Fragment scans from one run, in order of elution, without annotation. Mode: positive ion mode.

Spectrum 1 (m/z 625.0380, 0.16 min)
475.9933 3
477.9890 5
540.0063 12
558.0163 5
622.0289 100
623.0322 18

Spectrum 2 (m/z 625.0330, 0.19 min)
477.9889 4
540.0060 11
558.0160 4
622.0289 100
623.0320 18

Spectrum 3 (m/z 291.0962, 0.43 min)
84.0455 6
99.0448 6
108.0452 6
121.0285 15
125.0729 7
162.0573 8
176.0686 12
178.0887 7
202.0854 7
230.0848 14
274.1136 7
289.1245 11
289.1526 14
291.0962 100

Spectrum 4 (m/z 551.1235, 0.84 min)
117.0328 7
135.0430 9
145.0294 7
163.0390 100
164.0429 12
195.0873 32
196.0883 5
197.0920 5
273.0292 5
333.0250 3
377.0832 3
393.0499 4
411.0572 9
429.0716 13

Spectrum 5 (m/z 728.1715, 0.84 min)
163.0388 59
164.0428 6
185.0197 6
197.0441 4
215.0527 15
359.0726 5
377.0842 100
378.0881 12
429.0706 4

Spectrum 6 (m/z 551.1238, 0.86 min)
117.0342 7
135.0447 9
145.0300 13
163.0392 100
164.0428 12
195.0865 50
197.0931 6
237.0051 6
255.0165 7
273.0278 6
393.0500 8
411.0575 14
429.0720 19
430.0755 6

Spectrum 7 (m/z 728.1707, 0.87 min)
163.0389 63
164.0420 6
185.0201 6
197.0416 3
215.0535 13
359.0749 6
377.0841 100
378.0890 12
429.0694 4

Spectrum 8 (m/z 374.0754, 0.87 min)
117.0340 15
135.0432 35
143.0017 7
145.0284 16
152.0730 7
163.0383 100
164.0442 13
185.0167 8
215.0535 10
218.9973 6
237.0058 15
255.0166 16
273.0281 16
372.1467 8

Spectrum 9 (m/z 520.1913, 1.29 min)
110.0860 5
163.0404 24
164.0447 6
167.0837 24
184.1062 9
224.1255 6
278.1483 11
283.0601 9
296.1595 16
340.1493 11
458.1836 6
476.2058 23
477.2055 11
520.1925 100

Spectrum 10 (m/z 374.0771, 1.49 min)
117.0326 10
123.0468 8
135.0440 20
138.0565 7
145.0276 17
163.0384 100
164.0454 8
213.0088 7
231.0191 19
249.0282 11
255.0193 9
267.0392 18
273.0309 11
285.0507 7

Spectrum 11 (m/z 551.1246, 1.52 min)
135.0452 5
145.0290 5
163.0386 100
164.0416 13
195.0867 18
197.1292 20
405.0689 4
429.0721 5

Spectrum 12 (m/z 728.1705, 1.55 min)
163.0388 46
164.0430 5
197.0446 4
215.0534 6
359.0741 7
374.0763 7
377.0841 100
378.0880 12
585.1161 3

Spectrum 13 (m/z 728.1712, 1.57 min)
163.0390 47
164.0443 4
215.0527 11
374.0753 6
377.0850 100
378.0867 18
429.0760 3
585.1112 3

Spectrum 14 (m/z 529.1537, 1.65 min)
117.0324 7
135.0434 9
145.0276 12
163.0391 100
164.0422 7
177.0566 11
292.0775 5

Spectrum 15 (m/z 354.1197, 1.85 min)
123.0446 91
135.0458 21
136.0513 5
137.0604 7
139.0379 5
145.0283 19
163.0392 100
164.0420 13
165.0540 76
166.0556 6
220.1178 5
352.1545 5

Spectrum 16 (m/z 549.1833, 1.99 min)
138.0662 5
163.0389 25
195.0876 100
196.0905 11

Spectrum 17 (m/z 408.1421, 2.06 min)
144.0368 12
166.0447 22
175.0476 16
194.0811 11
195.0885 35
204.0616 26
217.0701 58
223.0654 19
232.0723 96
235.0783 13
241.0766 100
269.0583 10
287.0669 16
320.1067 33

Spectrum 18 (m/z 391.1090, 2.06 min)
138.0662 18
195.0876 100
196.0902 12

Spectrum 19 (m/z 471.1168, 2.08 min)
84.9611 7
135.0444 13
145.0284 13
163.0390 100
164.0445 6
195.0863 30
231.0167 6
255.0164 10
267.0417 6
273.0284 17
297.0509 12
315.0589 16
411.0667 8
429.0713 22

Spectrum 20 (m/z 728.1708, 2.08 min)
163.0389 30
164.0440 3
195.0877 5
374.0765 6
377.0850 100
378.0882 12
585.1122 4

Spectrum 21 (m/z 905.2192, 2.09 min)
163.0386 100
164.0430 10
195.0879 64
283.0585 9
325.0708 7
374.0771 71
375.0777 10
517.1349 9
551.1247 45
551.6254 22
552.1274 10
585.1140 20
747.1439 27
748.1489 11

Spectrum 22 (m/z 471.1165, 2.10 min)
84.9597 8
135.0433 6
145.0263 10
163.0395 100
164.0428 9
195.0879 28
231.0152 8
255.0168 8
267.0372 5
273.0284 13
297.0487 10
315.0616 12
411.0597 8
429.0693 14

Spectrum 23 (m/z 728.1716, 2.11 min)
163.0388 31
164.0422 3
195.0878 5
215.0540 3
374.0768 6
377.0841 100
378.0882 11
429.0697 3
585.1159 4

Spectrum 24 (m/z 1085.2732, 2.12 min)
163.0390 21
374.0759 23
377.0846 100
378.0884 20
379.0916 3
551.1240 27
551.6246 14
552.1292 6
585.1130 5
747.1450 9

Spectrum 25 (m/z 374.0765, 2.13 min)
117.0334 7
135.0456 18
138.0649 7
143.0009 5
145.0296 17
163.0391 100
164.0430 5
189.0060 7
195.0872 30
197.0437 8
215.0505 12
273.0281 11
308.1488 5
359.0717 6

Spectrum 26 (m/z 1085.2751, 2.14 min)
163.0383 20
374.0771 12
377.0852 100
378.0877 17
379.0879 4
551.1243 12
551.6263 9
552.1277 4
731.1810 3
747.1476 8
748.1467 4

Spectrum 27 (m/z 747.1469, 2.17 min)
163.0389 20
177.0550 13
197.0449 5
199.0376 6
215.0529 16
377.0844 83
378.0880 19
391.1006 100
392.1028 15
393.0554 6
393.1045 5
411.0625 9
429.0698 15
747.1426 15

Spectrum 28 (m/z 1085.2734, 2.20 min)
163.0388 14
377.0846 100
378.0878 17
747.1436 5

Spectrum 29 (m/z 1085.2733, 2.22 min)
163.0394 11
377.0845 100
378.0885 18
747.1450 5

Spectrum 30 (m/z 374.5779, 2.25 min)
117.0336 13
124.9920 5
135.0447 25
143.0025 6
145.0283 18
163.0392 100
164.0435 13
189.0103 6
218.9969 7
231.0171 6
237.0061 12
255.0183 19
267.0386 9
273.0290 16

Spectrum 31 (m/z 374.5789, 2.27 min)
117.0348 12
135.0446 26
142.9995 5
145.0275 15
161.0113 7
163.0397 100
164.0416 14
185.0141 6
200.9896 5
218.9989 8
237.0063 13
249.0283 8
255.0166 13
273.0287 20

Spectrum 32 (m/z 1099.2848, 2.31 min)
145.0259 4
163.0394 23
177.0552 24
197.0395 5
215.0524 7
377.0838 40
378.0929 11
391.1001 100
392.1066 18
731.1865 8
732.1846 6
747.1470 14
748.1504 6
761.1594 4

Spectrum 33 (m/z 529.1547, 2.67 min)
135.0443 8
145.0284 10
163.0388 100
164.0429 11
181.0521 3
195.0871 52
196.0866 3
527.1325 3

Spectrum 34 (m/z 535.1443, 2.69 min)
137.0263 16
139.0383 11
163.0407 26
195.0886 19
196.0896 13
241.0479 14
242.0548 11
255.0658 61
265.0475 13
283.0600 100
284.0638 19
301.0688 29
325.0704 45
326.0722 11

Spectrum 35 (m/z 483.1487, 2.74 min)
129.0610 5
135.0443 8
163.0379 100
164.0439 10
225.1244 5
247.0614 10
337.0897 6

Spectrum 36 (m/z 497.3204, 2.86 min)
86.0974 14
115.0863 8
157.1098 11
163.0376 15
183.1141 14
231.0644 6
253.1658 17
283.0621 5
323.1018 20
325.1187 11
438.2722 6
480.2982 10
495.1551 7
497.3194 100

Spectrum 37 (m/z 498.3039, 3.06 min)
86.0969 14
135.0448 8
145.0286 20
156.1166 9
163.0393 100
164.0423 12
175.1170 20
176.1226 8
177.0539 10
183.1127 16
271.1766 15
496.1732 10
496.2160 11
498.3042 95

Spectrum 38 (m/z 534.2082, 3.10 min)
137.0233 25
163.0390 12
167.0822 6
177.0548 7
215.0341 28
265.0486 11
283.0609 84
284.0638 10
296.1634 7
307.0591 8
325.0711 100
326.0728 11
490.2172 10
534.2087 42

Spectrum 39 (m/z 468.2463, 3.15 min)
84.0442 4
98.0966 4
102.0543 5
115.0872 17
135.0445 9
145.0280 10
147.0432 4
163.0388 100
164.0418 8
181.0964 5
193.0503 6
197.1289 10
308.0946 4
466.1748 4

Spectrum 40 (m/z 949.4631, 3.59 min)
110.0719 8
155.0947 11
163.0400 6
257.1224 7
341.1731 12
368.1577 9
385.1806 6
496.2173 27
497.2186 7
609.2991 17
610.2986 8
795.3856 7
932.4391 7
949.4663 100

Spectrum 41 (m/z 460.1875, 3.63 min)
163.0404 16
215.0960 31
216.0951 7
228.0667 5
228.1025 28
229.1018 6
258.1161 6
273.1258 5
274.1077 88
275.1113 18
414.1843 5
457.2019 6
458.1867 7
460.1866 100

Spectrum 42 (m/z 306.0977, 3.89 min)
160.0756 9
162.0523 10
163.0394 21
174.0677 12
178.0861 8
188.0701 17
190.0862 14
202.0927 8
204.0644 8
204.1044 8
216.0631 9
232.1334 35
233.0678 100
234.0706 15

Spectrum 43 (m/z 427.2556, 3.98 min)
84.0463 6
86.0977 99
87.1010 6
129.0657 6
141.0640 4
157.1344 6
163.0400 10
183.1483 5
197.1285 100
198.1327 15
203.1393 32
225.1245 12
245.0797 5
338.2023 5

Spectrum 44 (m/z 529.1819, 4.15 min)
117.0331 3
135.0443 8
145.0283 16
163.0394 100
164.0413 9
177.0551 30
178.0562 3
526.1962 4
527.1781 4

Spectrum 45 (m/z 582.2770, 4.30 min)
86.0985 19
163.0393 34
173.0941 14
183.1127 45
184.1128 18
197.1282 100
198.1343 12
225.1243 78
226.1275 19
296.1980 15
407.2276 58
536.2701 18
580.1949 12
580.2545 11

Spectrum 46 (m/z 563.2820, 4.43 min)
86.0972 17
141.0686 9
155.1198 9
163.0400 16
183.1126 43
197.1286 100
211.1079 11
225.1233 30
228.1331 14
296.2009 9
339.1659 20
407.2309 27
452.2523 19
563.2815 15

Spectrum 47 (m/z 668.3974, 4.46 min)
86.0975 31
163.0387 32
177.0569 8
188.0730 7
227.1745 8
241.0819 8
312.1192 43
313.1260 8
397.2096 70
398.2108 16
425.2032 100
426.2083 25
538.2875 38
539.2906 14

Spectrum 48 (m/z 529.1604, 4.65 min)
137.0238 14
147.0463 18
163.0389 100
164.0430 15
193.0974 8
237.0547 13
241.0492 22
255.0646 16
265.0511 38
266.0540 9
283.0606 48
284.0643 9
527.2196 8
527.2794 9

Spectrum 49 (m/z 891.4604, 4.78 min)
120.0820 19
177.0527 11
199.1075 17
227.1019 76
228.1051 12
362.1714 12
372.1915 34
390.1666 32
407.1926 100
408.1929 23
457.2761 9
485.2764 34
889.4311 10
889.5402 22

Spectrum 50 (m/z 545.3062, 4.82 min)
70.0659 5
130.0607 4
151.1224 35
163.0392 10
177.0538 9
207.1131 100
208.1161 17
226.1185 68
227.1242 9
292.2009 12
339.2027 21
542.2114 5
543.2144 4
543.2366 5

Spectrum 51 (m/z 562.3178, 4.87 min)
86.0949 4
120.0810 5
163.0382 11
197.1282 6
317.1601 4
336.1539 10
374.2096 4
402.2042 4
403.2310 7
449.2365 53
450.2380 12
559.2357 5
560.2146 6
562.3218 100

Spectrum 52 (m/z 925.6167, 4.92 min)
197.1296 28
310.2125 99
393.2510 29
409.2828 40
492.3213 58
510.3288 69
581.3650 24
591.3854 39
609.3938 51
680.4343 100
681.4424 35
793.5187 41
794.5215 25
925.6157 75

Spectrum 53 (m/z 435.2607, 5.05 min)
116.0700 8
151.1239 35
152.1304 3
179.1193 8
207.1125 100
208.1157 15
229.1534 7
292.2036 6
335.1951 13
336.1967 5

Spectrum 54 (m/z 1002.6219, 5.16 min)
163.0378 4
180.1017 6
293.1860 5
514.2205 2
572.3319 2
671.4272 2
760.4509 5
761.4612 3
873.5486 3
999.4917 3
1000.4605 4
1002.6245 100

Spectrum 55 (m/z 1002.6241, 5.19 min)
163.0374 3
390.2350 2
392.2463 2
489.3077 4
572.3359 2
590.3527 4
671.4092 2
672.4135 2
689.4282 5
760.4610 9
761.4636 3
873.5418 3
874.5443 2
1002.6265 100

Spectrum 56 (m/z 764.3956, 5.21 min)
120.0828 6
136.0757 6
163.0365 14
164.0424 5
208.1010 5
218.1224 5
581.3137 6
761.2599 7
761.4123 8
762.2644 6
762.4052 7
764.3959 100

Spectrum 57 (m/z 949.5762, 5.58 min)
163.0376 6
229.1526 4
263.1791 7
630.4042 6
631.4305 6
947.4749 4
947.5893 5
949.5764 100

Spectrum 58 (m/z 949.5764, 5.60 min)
163.0373 6
263.1755 11
519.3582 6
520.3221 6
630.4279 12
946.5406 6
947.4580 6
949.5769 100

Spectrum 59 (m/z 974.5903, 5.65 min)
971.4169 4
971.5236 4
971.9792 3
974.5923 100

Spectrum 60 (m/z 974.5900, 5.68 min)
86.1003 6
371.1536 4
974.5917 100

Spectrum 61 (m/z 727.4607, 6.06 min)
72.0819 12
157.1332 9
185.1290 9
295.1649 31
313.1758 51
314.1807 8
384.2492 13
394.2349 66
395.2357 20
412.2444 100
413.2474 25
483.2812 65
484.2848 21
596.3664 8

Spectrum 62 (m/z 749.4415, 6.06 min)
523.2753 3
524.2760 1
590.3515 3
591.3598 1
592.3329 1
618.3556 1
636.3594 15
637.3622 6
638.3642 1
705.4164 2
706.4077 1
721.3804 1
731.4202 1
749.4424 100

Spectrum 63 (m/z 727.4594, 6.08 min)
72.0820 11
245.1887 12
285.1786 8
295.1638 37
313.1738 69
314.1809 15
366.2383 18
384.2495 13
394.2360 89
395.2345 14
412.2432 100
413.2502 34
483.2807 81
484.2830 22

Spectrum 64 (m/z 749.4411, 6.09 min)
247.1490 4
523.2689 3
590.3640 4
636.3593 24
637.3647 5
749.4420 100

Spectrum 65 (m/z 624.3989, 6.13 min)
477.9883 4
540.0060 11
558.0159 4
622.0288 100

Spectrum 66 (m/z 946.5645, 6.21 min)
393.2458 11
832.4874 11
946.5638 100

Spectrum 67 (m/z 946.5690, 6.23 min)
393.2479 25
534.3264 9
633.3953 12
634.4086 7
832.4700 16
946.5714 100

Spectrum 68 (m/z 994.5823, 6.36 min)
313.1782 11
394.2335 25
399.2220 9
412.2448 74
413.2465 23
465.2745 7
483.2799 100
484.2855 31
512.3089 24
583.3446 14
584.3441 8
596.3681 40
597.3751 19
709.4486 19

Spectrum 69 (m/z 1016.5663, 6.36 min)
293.1453 4
406.2392 4
505.3052 4
588.3500 4
1016.5646 100

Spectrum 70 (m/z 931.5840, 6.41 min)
931.5837 100

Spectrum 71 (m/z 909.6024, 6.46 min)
182.1175 72
295.2007 93
296.2016 27
394.2709 69
395.2739 17
477.3082 100
478.3058 21
495.3185 50
576.3771 100
577.3787 36
594.3881 47
595.3903 19
665.4219 93
666.4297 27

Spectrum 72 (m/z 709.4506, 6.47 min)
72.0830 7
171.1135 5
183.1115 16
245.1862 8
254.1507 7
295.1652 71
296.1659 7
366.2436 7
394.2330 100
395.2380 26
396.2380 6
465.2684 57
466.2765 16
578.3523 6

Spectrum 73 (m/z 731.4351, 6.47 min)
437.2750 3
505.2609 3
572.3472 2
618.3518 18
619.3476 6
731.4323 100

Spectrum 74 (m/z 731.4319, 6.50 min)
618.3452 23
619.3507 6
731.4321 100

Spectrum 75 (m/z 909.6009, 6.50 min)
154.1239 16
182.1172 63
295.2024 94
394.2720 54
477.3080 95
478.3095 23
495.3196 43
576.3767 91
577.3804 38
594.3906 46
595.3901 16
665.4249 100
666.4282 33
778.5052 23

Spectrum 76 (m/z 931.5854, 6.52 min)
86.0971 8
155.0815 3
325.2159 8
326.2139 8
377.1792 12
378.1842 8
438.2923 14
439.2976 6
490.2636 3
551.3759 3
552.3805 3
818.5014 4
931.5841 100

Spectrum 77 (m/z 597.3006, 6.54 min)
95.0857 7
98.9834 7
105.0721 5
109.0259 3
121.0979 4
123.1152 3
147.1120 3
155.0111 15
173.0214 5
261.0322 4
263.2404 8
335.0770 4
337.2746 100
338.2781 27

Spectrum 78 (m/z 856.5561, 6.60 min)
86.0971 22
155.0823 6
198.1488 9
227.1780 8
311.2327 100
312.2360 22
313.2429 5
320.1615 41
396.3193 4
424.3162 80
425.3213 22
433.2448 11
537.4010 19
538.4041 7

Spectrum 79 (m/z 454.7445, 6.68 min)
120.0815 58
303.6895 8
329.7002 23
330.1987 10
332.1874 13
332.6932 7
352.6983 81
353.2022 30
353.7019 6
358.2112 6
358.7014 6
381.2094 100
381.7105 51
454.7433 23

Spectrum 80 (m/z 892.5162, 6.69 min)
745.4481 10
746.4411 3
892.5135 100

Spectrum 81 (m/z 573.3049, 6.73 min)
98.9845 8
155.0115 18
239.2391 5
313.2721 100
314.2782 26

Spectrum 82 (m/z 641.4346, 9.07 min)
311.3000 5
587.5500 5
641.4335 100

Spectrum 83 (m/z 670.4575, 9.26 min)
670.4552 100

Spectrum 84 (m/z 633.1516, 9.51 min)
357.0741 4
633.1492 100

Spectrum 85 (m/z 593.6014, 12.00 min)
215.9993 7
235.9660 6
309.3222 20
310.3101 100
311.3130 20
327.3385 24
368.9513 14
386.9618 5
593.6049 6

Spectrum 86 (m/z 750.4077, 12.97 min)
173.9908 3
216.0027 3
295.8968 4
317.8792 4
694.3630 3
709.3807 100
710.3839 54
711.3829 63
712.3850 18

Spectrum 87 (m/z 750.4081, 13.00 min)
709.3818 100
710.3859 53
711.3825 45
712.3829 16

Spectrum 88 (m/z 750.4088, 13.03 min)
693.3508 3
709.3809 100
710.3853 47
711.3817 55
712.3806 21
713.3845 4

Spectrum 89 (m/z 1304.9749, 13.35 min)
264.8673 6
622.0358 8
701.9612 100
702.9617 12
703.9573 48
704.9517 8
711.9525 9
713.9539 4
1304.9651 7

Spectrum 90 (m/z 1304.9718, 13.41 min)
622.0271 8
681.9550 4
701.9618 100
702.9651 15
703.9608 41
704.9671 9
711.9549 5
713.9527 6
1304.9636 10

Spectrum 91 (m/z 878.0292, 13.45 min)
275.0189 9
277.0174 8
622.0289 17
681.9514 8
701.9600 100
702.9678 15
703.9593 45
704.9615 5
711.9547 8
878.0317 21

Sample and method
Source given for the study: food metagenome
Instrument: maXis
Preparation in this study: Ethanol extraction (FoodOmics protocol); C18 reversed-phase UHPLC; Bruker maXis Impact qTOF, positive polarity, MS and MS/MS.
Method: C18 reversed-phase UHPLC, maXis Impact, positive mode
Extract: ethanol
Material: coffee
Dataset: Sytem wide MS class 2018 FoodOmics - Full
